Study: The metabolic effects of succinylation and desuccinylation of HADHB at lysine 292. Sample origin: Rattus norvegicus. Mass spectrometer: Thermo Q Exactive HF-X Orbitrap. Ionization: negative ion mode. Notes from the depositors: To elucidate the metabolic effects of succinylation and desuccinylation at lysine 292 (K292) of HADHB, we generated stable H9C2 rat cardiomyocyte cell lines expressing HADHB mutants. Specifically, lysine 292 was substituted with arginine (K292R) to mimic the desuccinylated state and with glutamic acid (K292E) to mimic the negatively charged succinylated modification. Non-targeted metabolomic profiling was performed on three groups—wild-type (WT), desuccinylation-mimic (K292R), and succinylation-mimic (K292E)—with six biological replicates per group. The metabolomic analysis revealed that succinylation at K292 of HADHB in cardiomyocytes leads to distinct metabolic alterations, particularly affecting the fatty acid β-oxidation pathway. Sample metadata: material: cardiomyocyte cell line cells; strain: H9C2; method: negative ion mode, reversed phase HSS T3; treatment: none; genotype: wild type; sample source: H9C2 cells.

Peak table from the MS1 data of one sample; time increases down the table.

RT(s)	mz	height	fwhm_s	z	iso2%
340	236.1408	9.3e5	4	-	-
340	279.1240	8.5e5	6	-	-
340	375.1840	5.9e5	15	-	-
340	520.2160	5.3e5	8	-	-
340	108.0444	4.1e5	34	-	-
341	191.0709	8.6e5	7	-	-
341	194.0453	8.3e5	5	-	-
341	116.9371	6.8e5	26	-	-
341	195.9122	6.2e5	4	-	-
341	97.0284	5.2e5	21	-	-
341	197.9093	5.1e5	4	-	-
341	85.0033	4.5e5	26	-	-
341	275.2225	4.3e5	8	-	-
341	187.1334	5.0e6	4	1	-
341	185.1541	2.0e6	5	-	-
341	167.1064	1.4e6	5	-	-
341	498.2898	8.1e5	7	-	-
342	216.8531	5.2e5	14	-	-
342	635.2897	4.5e5	4	-	-
343	315.0568	5.4e6	4	1	-
343	351.0338	3.4e6	4	-	-
343	311.1850	2.2e6	7	1	-
343	224.0279	2.1e6	5	-	-
343	225.0248	1.8e6	4	-	-
343	353.0295	1.8e6	4	-	-
343	445.1865	9.8e5	7	-	-
343	804.5721	9.0e5	12	-	-
343	744.5519	6.2e5	26	-	-
343	212.9271	5.6e5	64	-	-
343	178.0504	5.1e5	8	-	-
343	819.5132	4.1e5	10	-	-
344	180.1021	2.1e6	5	-	-
344	87.0437	1.8e6	3	-	-
344	401.3012	1.4e6	5	-	-
344	510.2914	8.7e5	11	-	-
344	716.5249	6.7e5	17	-	-
344	377.1999	6.4e5	13	-	-
344	481.1647	6.0e5	5	-	-
344	375.0226	6.0e5	8	-	-
344	505.2066	5.7e5	5	-	-
